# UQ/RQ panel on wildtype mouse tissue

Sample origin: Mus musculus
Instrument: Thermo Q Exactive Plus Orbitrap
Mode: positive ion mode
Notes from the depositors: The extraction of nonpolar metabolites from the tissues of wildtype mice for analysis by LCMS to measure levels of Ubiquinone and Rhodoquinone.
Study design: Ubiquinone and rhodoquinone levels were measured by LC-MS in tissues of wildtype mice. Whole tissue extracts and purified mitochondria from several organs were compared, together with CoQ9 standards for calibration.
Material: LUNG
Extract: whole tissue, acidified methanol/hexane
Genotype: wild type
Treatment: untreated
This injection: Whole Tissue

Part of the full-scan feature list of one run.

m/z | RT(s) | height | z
749.531 | 282 | 2.4e4 | -
633.420 | 282 | 2.4e4 | -
847.605 | 282 | 2.1e4 | -
809.562 | 282 | 2.0e4 | -
622.426 | 282 | 1.8e4 | -
950.652 | 282 | 1.7e4 | -
855.336 | 282 | 1.6e4 | -
815.660 | 282 | 3.7e4 | -
619.425 | 282 | 3.4e4 | -
743.423 | 282 | 3.3e4 | -
836.704 | 282 | 3.3e4 | -
891.687 | 282 | 3.3e4 | -
946.744 | 282 | 2.5e4 | -
637.394 | 282 | 2.5e4 | -
797.537 | 282 | 2.1e4 | -
932.706 | 282 | 2.1e4 | -
959.710 | 282 | 2.1e4 | -
960.730 | 282 | 2.1e4 | -
904.594 | 282 | 2.1e4 | -
656.385 | 282 | 1.9e4 | -
795.543 | 282 | 1.6e4 | -
650.438 | 282 | 1.4e4 | -
734.653 | 283 | 3.9e4 | 1
862.620 | 283 | 2.9e4 | -
637.536 | 283 | 2.2e4 | -
852.685 | 283 | 2.2e4 | -
742.616 | 283 | 1.5e4 | -
605.521 | 283 | 3.4e4 | -
667.545 | 283 | 2.9e4 | -
859.693 | 283 | 1.8e4 | -
969.750 | 283 | 1.7e4 | -
705.506 | 283 | 1.6e4 | -
954.748 | 283 | 1.5e4 | -
658.607 | 284 | 3.8e4 | 1
941.738 | 284 | 3.1e4 | -
633.590 | 284 | 2.8e4 | -
616.465 | 284 | 2.4e4 | -
750.665 | 284 | 2.0e4 | -
760.207 | 284 | 1.8e4 | -
624.604 | 285 | 3.5e4 | -
722.659 | 285 | 2.9e4 | -
670.424 | 285 | 2.8e4 | -
692.650 | 285 | 2.3e4 | -
694.643 | 285 | 1.8e4 | -
972.757 | 285 | 1.4e4 | -
650.626 | 285 | 1.4e4 | -
748.678 | 285 | 3.7e4 | 1
677.468 | 285 | 2.9e4 | -
899.707 | 285 | 2.8e4 | 1
693.459 | 285 | 2.6e4 | -
785.664 | 285 | 2.0e4 | -
815.675 | 285 | 2.0e4 | -
755.581 | 285 | 1.9e4 | -
827.622 | 285 | 1.8e4 | -
735.549 | 285 | 1.7e4 | -
754.628 | 285 | 1.5e4 | -
822.728 | 285 | 1.5e4 | -
764.686 | 285 | 1.4e4 | -
829.667 | 286 | 3.7e4 | -
761.586 | 286 | 3.5e4 | -
644.494 | 286 | 3.4e4 | -
756.636 | 286 | 3.3e4 | -
881.674 | 286 | 3.2e4 | -
836.717 | 286 | 2.9e4 | -
806.720 | 286 | 2.8e4 | -
843.699 | 286 | 2.6e4 | 1
624.492 | 286 | 2.4e4 | 1
850.741 | 286 | 2.4e4 | -
716.641 | 286 | 1.8e4 | -
699.601 | 286 | 1.8e4 | -
774.682 | 286 | 1.8e4 | -
686.547 | 286 | 1.6e4 | 1
808.697 | 286 | 1.6e4 | -
962.766 | 286 | 1.5e4 | -
653.552 | 286 | 1.4e4 | -
824.687 | 286 | 1.3e4 | -
724.618 | 286 | 1.3e4 | -
673.484 | 287 | 3.7e4 | 1
725.507 | 287 | 3.5e4 | -
830.673 | 287 | 3.4e4 | 1
828.676 | 287 | 3.0e4 | -
699.502 | 287 | 2.9e4 | -
914.741 | 287 | 2.8e4 | -
683.523 | 287 | 2.7e4 | -
703.528 | 287 | 2.6e4 | -
954.767 | 287 | 2.5e4 | -
801.605 | 287 | 2.5e4 | -
944.734 | 287 | 2.0e4 | -
609.594 | 287 | 1.9e4 | -
876.756 | 287 | 1.8e4 | -
659.510 | 287 | 1.7e4 | -
610.985 | 287 | 1.7e4 | -
860.690 | 287 | 1.5e4 | -
966.782 | 287 | 1.4e4 | -
623.500 | 287 | 1.4e4 | -
685.559 | 287 | 1.3e4 | -
688.621 | 287 | 1.3e4 | -
915.721 | 287 | 3.3e4 | -
657.509 | 287 | 3.2e4 | -
868.711 | 287 | 3.1e4 | -
889.669 | 287 | 3.0e4 | -
928.743 | 287 | 2.9e4 | -
673.472 | 287 | 2.9e4 | -
927.725 | 287 | 2.6e4 | -
698.593 | 287 | 1.4e4 | -
632.633 | 288 | 2.8e4 | -
940.752 | 288 | 2.4e4 | -
652.548 | 288 | 2.4e4 | -
748.540 | 288 | 2.1e4 | -
759.557 | 288 | 2.1e4 | -
905.649 | 288 | 2.0e4 | -
847.619 | 288 | 2.0e4 | -
849.710 | 288 | 1.8e4 | -
853.695 | 288 | 1.8e4 | -
904.751 | 288 | 1.7e4 | -
796.511 | 288 | 1.5e4 | -
858.694 | 288 | 3.3e4 | -
628.500 | 288 | 3.2e4 | -
651.553 | 288 | 2.1e4 | -
695.446 | 288 | 1.4e4 | -
765.508 | 288 | 1.4e4 | -
710.511 | 289 | 3.5e4 | -
859.709 | 289 | 2.4e4 | -
871.730 | 289 | 2.3e4 | 1
688.509 | 289 | 1.9e4 | -
946.720 | 289 | 1.9e4 | -
732.544 | 289 | 1.8e4 | -
604.604 | 289 | 1.8e4 | -
763.548 | 289 | 1.4e4 | -
633.443 | 289 | 1.3e4 | -
915.704 | 290 | 3.5e4 | -
699.400 | 290 | 3.5e4 | -
639.354 | 290 | 2.7e4 | -
619.528 | 290 | 2.5e4 | -
743.430 | 290 | 2.5e4 | -
836.555 | 290 | 2.5e4 | -
950.660 | 290 | 2.0e4 | -
744.578 | 290 | 1.9e4 | -
861.636 | 290 | 1.8e4 | -
785.557 | 290 | 3.4e4 | -
931.678 | 290 | 3.1e4 | -
796.644 | 290 | 2.6e4 | -
843.686 | 290 | 2.3e4 | -
660.494 | 290 | 1.7e4 | -
641.615 | 290 | 1.5e4 | -
738.645 | 290 | 1.5e4 | -
995.669 | 290 | 1.5e4 | -
767.644 | 290 | 1.4e4 | -
823.687 | 290 | 1.3e4 | -
743.570 | 291 | 2.3e4 | -
809.638 | 291 | 1.6e4 | -
748.687 | 291 | 1.4e4 | -
712.612 | 291 | 1.3e4 | -
762.688 | 291 | 2.6e4 | 1
804.704 | 291 | 2.2e4 | -
799.596 | 291 | 1.9e4 | -
856.700 | 292 | 2.1e4 | -
793.566 | 292 | 1.9e4 | -
932.681 | 292 | 1.8e4 | -
717.559 | 292 | 1.6e4 | -
679.470 | 293 | 3.2e4 | -
672.528 | 293 | 2.6e4 | -
959.719 | 293 | 2.0e4 | -
609.486 | 293 | 2.0e4 | -
778.670 | 293 | 1.9e4 | -
704.521 | 293 | 1.9e4 | -
890.788 | 293 | 1.3e4 | -
753.518 | 293 | 3.1e4 | -
983.280 | 293 | 2.0e4 | -
784.653 | 293 | 1.7e4 | -
633.544 | 293 | 1.6e4 | -
608.520 | 294 | 1.4e4 | -
820.724 | 294 | 1.4e4 | -
872.724 | 294 | 1.4e4 | -
975.744 | 294 | 1.4e4 | -
995.675 | 294 | 1.3e4 | -
686.644 | 295 | 3.4e4 | -
665.569 | 295 | 1.9e4 | -
687.636 | 295 | 1.5e4 | -
956.756 | 295 | 1.4e4 | -
904.761 | 295 | 1.3e4 | -
914.746 | 296 | 2.9e4 | -
659.521 | 296 | 2.7e4 | -
718.664 | 296 | 2.3e4 | 1
811.665 | 296 | 2.2e4 | -
925.723 | 296 | 2.1e4 | -
783.609 | 296 | 1.8e4 | -
661.493 | 296 | 1.5e4 | -
657.510 | 296 | 1.3e4 | -
832.716 | 296 | 2.8e4 | -
859.695 | 296 | 2.1e4 | -
804.684 | 296 | 1.7e4 | -
645.522 | 296 | 1.7e4 | -
705.510 | 296 | 1.5e4 | -
654.555 | 296 | 1.4e4 | -
814.658 | 297 | 3.0e4 | 1
837.671 | 297 | 2.2e4 | -
882.683 | 298 | 3.6e4 | -
639.338 | 298 | 3.1e4 | -
808.716 | 298 | 2.7e4 | -
658.513 | 298 | 2.4e4 | -
835.713 | 298 | 2.0e4 | -
764.700 | 298 | 1.6e4 | -
877.755 | 298 | 2.9e4 | -
693.452 | 298 | 2.7e4 | -
796.664 | 298 | 2.7e4 | -
812.668 | 298 | 2.6e4 | -
659.527 | 298 | 2.5e4 | -
688.523 | 298 | 2.3e4 | -
864.650 | 298 | 2.3e4 | -
801.608 | 298 | 2.2e4 | -
770.627 | 298 | 2.0e4 | -
738.500 | 298 | 1.9e4 | -
776.708 | 298 | 1.8e4 | -
880.757 | 298 | 1.7e4 | -
932.802 | 298 | 1.7e4 | -
612.356 | 298 | 1.6e4 | -
964.790 | 298 | 1.6e4 | -
797.136 | 298 | 1.3e4 | -
619.434 | 299 | 3.5e4 | -
855.648 | 299 | 3.5e4 | -
670.422 | 299 | 3.4e4 | -
878.750 | 299 | 3.3e4 | -
953.724 | 299 | 3.3e4 | -
683.383 | 299 | 3.0e4 | -
906.778 | 299 | 2.8e4 | -
949.653 | 299 | 2.6e4 | -
876.766 | 299 | 2.6e4 | -
654.644 | 299 | 2.4e4 | -
924.793 | 299 | 2.1e4 | -
838.657 | 299 | 2.1e4 | -
786.612 | 299 | 2.0e4 | -
993.672 | 299 | 1.9e4 | -
787.458 | 299 | 1.7e4 | -
975.757 | 299 | 1.5e4 | -
674.504 | 299 | 1.4e4 | -
922.762 | 299 | 3.5e4 | 1
792.681 | 299 | 3.4e4 | -
861.756 | 299 | 3.1e4 | -
642.601 | 299 | 3.0e4 | 1
806.697 | 299 | 2.6e4 | 1
794.688 | 299 | 2.4e4 | -
745.599 | 299 | 2.2e4 | -
653.640 | 299 | 2.1e4 | -
647.561 | 299 | 2.0e4 | -
780.680 | 299 | 1.9e4 | -
723.499 | 299 | 1.9e4 | -
786.599 | 299 | 1.8e4 | -
799.677 | 299 | 1.7e4 | -
762.567 | 299 | 1.7e4 | -
826.156 | 299 | 1.7e4 | -
844.698 | 299 | 1.5e4 | -
850.723 | 299 | 1.5e4 | -
740.647 | 300 | 1.9e4 | -
728.583 | 300 | 1.7e4 | -
931.666 | 301 | 3.9e4 | -
605.410 | 301 | 3.6e4 | 1
796.536 | 301 | 2.7e4 | -
829.634 | 301 | 2.5e4 | -
670.436 | 301 | 2.4e4 | -
761.579 | 301 | 2.3e4 | -
677.089 | 301 | 2.3e4 | -
833.579 | 301 | 2.0e4 | -
803.602 | 301 | 1.6e4 | -
662.735 | 301 | 1.6e4 | -
650.451 | 301 | 1.4e4 | -
847.629 | 301 | 1.4e4 | -
646.758 | 301 | 1.3e4 | -
902.703 | 301 | 3.2e4 | -
898.756 | 301 | 3.2e4 | -
856.668 | 301 | 2.6e4 | -
959.705 | 301 | 2.4e4 | -
830.648 | 301 | 2.1e4 | -
828.637 | 301 | 2.0e4 | -
727.410 | 301 | 1.9e4 | -
801.481 | 301 | 1.9e4 | 1
656.635 | 301 | 1.8e4 | -
634.629 | 301 | 1.4e4 | -
855.172 | 301 | 1.4e4 | -
901.709 | 302 | 2.5e4 | -
962.782 | 302 | 1.8e4 | -
903.737 | 302 | 1.7e4 | -
767.528 | 302 | 1.7e4 | -
993.657 | 302 | 1.4e4 | -
758.462 | 302 | 1.3e4 | -
741.645 | 302 | 1.3e4 | -
879.607 | 303 | 3.7e4 | 1
904.779 | 303 | 3.3e4 | -
716.541 | 303 | 2.6e4 | -
664.662 | 303 | 2.1e4 | -
874.755 | 303 | 1.6e4 | -
835.726 | 303 | 1.5e4 | -
890.779 | 303 | 3.2e4 | -
635.434 | 303 | 1.8e4 | -
724.536 | 303 | 1.4e4 | -
702.533 | 304 | 1.8e4 | -
659.513 | 304 | 1.7e4 | -
846.736 | 304 | 1.6e4 | -
696.650 | 304 | 1.4e4 | -
852.707 | 304 | 1.3e4 | -
859.706 | 304 | 3.6e4 | -
725.540 | 304 | 2.5e4 | -
947.728 | 304 | 2.0e4 | -
960.746 | 304 | 1.6e4 | -
944.731 | 305 | 3.5e4 | 1
837.734 | 305 | 3.2e4 | -
959.714 | 305 | 2.3e4 | -
965.713 | 305 | 1.9e4 | -
671.461 | 305 | 1.8e4 | -
674.498 | 305 | 1.5e4 | -
762.669 | 305 | 1.3e4 | -
819.717 | 306 | 3.6e4 | -
905.657 | 306 | 3.5e4 | -
647.473 | 306 | 2.8e4 | -
639.353 | 306 | 2.7e4 | 1
736.650 | 306 | 2.6e4 | -
810.731 | 306 | 2.6e4 | -
832.697 | 306 | 2.4e4 | -
825.685 | 306 | 2.0e4 | -
705.536 | 306 | 1.9e4 | -
727.408 | 306 | 1.7e4 | -
803.613 | 306 | 1.6e4 | -
777.578 | 306 | 1.3e4 | -
688.536 | 306 | 3.2e4 | -
819.587 | 306 | 2.2e4 | -
972.731 | 306 | 2.1e4 | -
607.617 | 306 | 1.3e4 | -
932.673 | 307 | 2.6e4 | -
806.692 | 307 | 2.5e4 | -
683.607 | 307 | 2.5e4 | -
753.499 | 307 | 2.3e4 | -
642.510 | 307 | 1.9e4 | -
957.711 | 307 | 1.9e4 | -
733.550 | 307 | 1.5e4 | -
987.682 | 307 | 2.5e4 | -
778.655 | 307 | 2.3e4 | 1
783.604 | 307 | 2.1e4 | 1
683.614 | 307 | 2.1e4 | 1
799.573 | 307 | 1.5e4 | -
879.743 | 308 | 3.6e4 | -
668.659 | 308 | 3.4e4 | 1
872.749 | 308 | 2.2e4 | -
744.576 | 308 | 1.5e4 | -
764.676 | 308 | 1.3e4 | -
835.721 | 309 | 3.7e4 | -
737.553 | 309 | 2.5e4 | -
808.708 | 309 | 3.5e4 | 1
829.623 | 309 | 2.4e4 | -
810.565 | 309 | 1.3e4 | -
628.498 | 310 | 3.2e4 | -
824.661 | 310 | 2.4e4 | -
672.534 | 310 | 2.3e4 | -
941.766 | 311 | 3.7e4 | -
929.717 | 311 | 3.5e4 | -
819.596 | 311 | 2.7e4 | -
662.643 | 311 | 2.4e4 | 1
925.662 | 311 | 2.0e4 | -
955.741 | 311 | 2.0e4 | -
716.553 | 311 | 1.9e4 | -
973.741 | 311 | 1.5e4 | -
621.432 | 311 | 3.7e4 | -
951.660 | 311 | 3.0e4 | -
902.757 | 311 | 2.9e4 | -
830.642 | 311 | 2.4e4 | -
967.629 | 311 | 2.0e4 | -
961.717 | 311 | 1.9e4 | -
954.738 | 311 | 1.6e4 | -
962.733 | 311 | 1.5e4 | -
600.605 | 311 | 1.5e4 | -
649.430 | 312 | 2.9e4 | -
930.742 | 312 | 2.0e4 | -
793.560 | 312 | 1.8e4 | -
952.679 | 312 | 1.6e4 | -
956.756 | 312 | 1.6e4 | -
732.424 | 312 | 1.5e4 | -
970.755 | 312 | 2.1e4 | -
666.455 | 312 | 1.4e4 | -
876.771 | 313 | 3.3e4 | 1
880.754 | 313 | 2.3e4 | -
903.731 | 313 | 2.1e4 | -
862.496 | 313 | 1.5e4 | -
644.623 | 314 | 2.6e4 | 1
639.336 | 314 | 2.4e4 | -
737.541 | 314 | 2.3e4 | -
970.778 | 314 | 2.0e4 | -
924.768 | 314 | 1.9e4 | -
965.671 | 314 | 1.9e4 | -
710.509 | 314 | 1.5e4 | -
677.475 | 314 | 2.1e4 | -
760.580 | 314 | 1.9e4 | -
688.522 | 315 | 1.9e4 | -
874.773 | 315 | 2.8e4 | -
955.714 | 316 | 1.9e4 | -
658.504 | 316 | 1.9e4 | -
633.445 | 316 | 1.8e4 | -
960.719 | 316 | 1.3e4 | -
717.546 | 316 | 1.3e4 | -
650.439 | 316 | 1.3e4 | -
875.753 | 317 | 1.3e4 | -
962.774 | 317 | 1.3e4 | -
